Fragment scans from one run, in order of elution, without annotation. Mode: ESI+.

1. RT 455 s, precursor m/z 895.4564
107.9652 4%
158.9555 4%
243.9558 5%
276.1045 4%
307.0815 4%
343.2283 4%
353.1250 5%
363.1860 4%
378.3021 6%
380.9506 4%
381.2964 4%
442.6979 4%
460.8404 4%
469.7398 4%
519.6021 4%
537.3938 100%
538.3965 33%
539.3918 14%
540.3985 4%
541.4017 4%
687.0541 5%
891.6444 7%

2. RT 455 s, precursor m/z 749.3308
167.9984 82%
175.0409 66%
184.8963 77%
199.0019 59%
211.0927 64%
241.0116 59%
265.9705 61%
283.1197 77%
309.1286 80%
323.9321 61%
346.7771 66%
385.2278 66%
401.9884 62%
536.5689 69%
537.3952 74%
538.3909 62%
541.0182 72%
577.3367 69%
621.3613 75%
649.4083 69%
745.8865 59%
747.7576 100%

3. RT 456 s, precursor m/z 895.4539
107.9715 4%
142.1204 5%
158.9707 4%
209.9292 4%
243.9435 4%
247.0368 4%
284.3536 5%
321.1050 5%
352.9569 5%
369.2066 12%
369.8532 4%
371.7809 5%
373.2253 4%
432.8500 4%
437.0839 4%
463.6991 4%
483.9337 4%
537.3945 100%
538.3915 28%
539.3928 8%
541.8105 4%
713.5878 4%

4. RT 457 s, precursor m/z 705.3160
184.8905 44%
196.9075 71%
205.0470 43%
208.0963 38%
210.9830 41%
228.9737 49%
326.8870 41%
341.3091 45%
355.2302 43%
404.2263 45%
499.1209 49%
537.3836 100%
538.4062 44%
560.1273 41%
643.4629 54%
661.4427 52%
662.4523 42%
674.3433 41%
681.7645 40%
702.2400 43%
703.5116 42%
703.5697 41%

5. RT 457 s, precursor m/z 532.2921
105.9994 37%
107.9653 32%
115.0277 37%
117.0278 31%
133.0246 27%
137.1302 35%
141.0264 37%
143.0150 100%
161.0274 19%
175.0331 32%
185.8894 20%
218.9666 27%
227.0324 28%
230.0049 39%
331.1649 18%
369.2793 25%
429.0943 22%
459.8927 5%
496.3369 36%
529.3647 40%
530.4121 27%

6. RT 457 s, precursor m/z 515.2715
105.0019 18%
114.9615 6%
115.0200 19%
115.0384 9%
116.0246 7%
122.1246 7%
133.0314 9%
135.0223 6%
143.0172 100%
144.0236 12%
145.0125 9%
161.0277 23%
162.0317 10%
164.0240 7%
181.0479 7%
201.0879 5%
268.0391 6%
269.2591 8%
289.2104 6%
297.2670 5%
513.3157 5%
513.4171 6%

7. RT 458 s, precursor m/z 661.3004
155.0654 77%
164.9326 100%
191.0368 69%
197.9338 94%
230.9930 77%
232.9907 88%
253.8685 85%
327.2831 65%
383.1361 87%
429.2759 62%
440.1978 77%
477.3106 62%
483.3868 100%
497.2731 94%
537.3725 73%
545.8578 79%
553.5385 71%
597.1785 73%
598.3560 60%
626.3528 83%
644.2560 62%
657.6206 63%

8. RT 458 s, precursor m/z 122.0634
99.7186 4%
106.0629 26%
107.0718 100%
120.0833 25%

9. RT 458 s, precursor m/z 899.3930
211.1595 6%
252.1210 6%
286.8427 6%
292.9250 5%
297.0955 4%
346.7478 7%
369.2106 6%
369.3291 5%
379.6896 6%
384.3146 6%
385.1618 6%
385.2399 6%
473.5785 5%
481.3979 5%
485.7219 5%
503.2469 5%
537.3217 5%
537.3908 100%
538.3955 39%
539.3929 15%
557.3895 5%
897.5842 5%

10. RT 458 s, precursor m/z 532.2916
115.0194 37%
140.1486 43%
143.0140 100%
144.0191 29%
149.0625 40%
154.9737 30%
158.9607 32%
161.0224 32%
193.1913 35%
229.0100 34%
266.8120 30%
282.3068 24%
314.7460 45%
325.2268 24%
341.0382 32%
342.2455 24%
357.6577 37%
385.2008 37%
451.1172 29%
495.3134 40%
529.4032 26%
530.4041 58%

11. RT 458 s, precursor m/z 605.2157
166.9812 12%
174.1312 14%
198.0066 15%
198.9852 13%
357.7141 14%
379.9844 12%
381.3046 15%
392.9857 17%
445.8026 17%
450.2300 12%
473.0849 12%
537.3948 100%
537.4592 12%
538.3962 14%
539.3857 22%
540.3920 11%
549.0617 11%
569.3265 15%
585.3895 16%
601.4661 12%
603.4072 14%
603.4905 11%

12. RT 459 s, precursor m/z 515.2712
101.0407 5%
105.0003 9%
114.9466 4%
115.0210 19%
116.0267 15%
117.0128 5%
119.0171 5%
133.0325 9%
136.9742 5%
142.8665 5%
143.0152 100%
145.0125 7%
161.0244 5%
179.0344 6%
241.0891 4%
265.1502 4%
309.0380 5%
329.2230 5%
330.2277 4%
479.2562 5%
512.5062 6%
513.3517 4%

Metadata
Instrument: maXis
Study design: Spectral library of NIH Natural Product Library compounds, each acquired as a single pure compound at 10 µM in methanol by LC-MS/MS. There is no biological comparison; the runs serve as reference spectra.
Material: natural product library compound MLS001141366
Method: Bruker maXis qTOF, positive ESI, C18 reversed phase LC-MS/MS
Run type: standard
Project: NIH Natural Products Library
MassIVE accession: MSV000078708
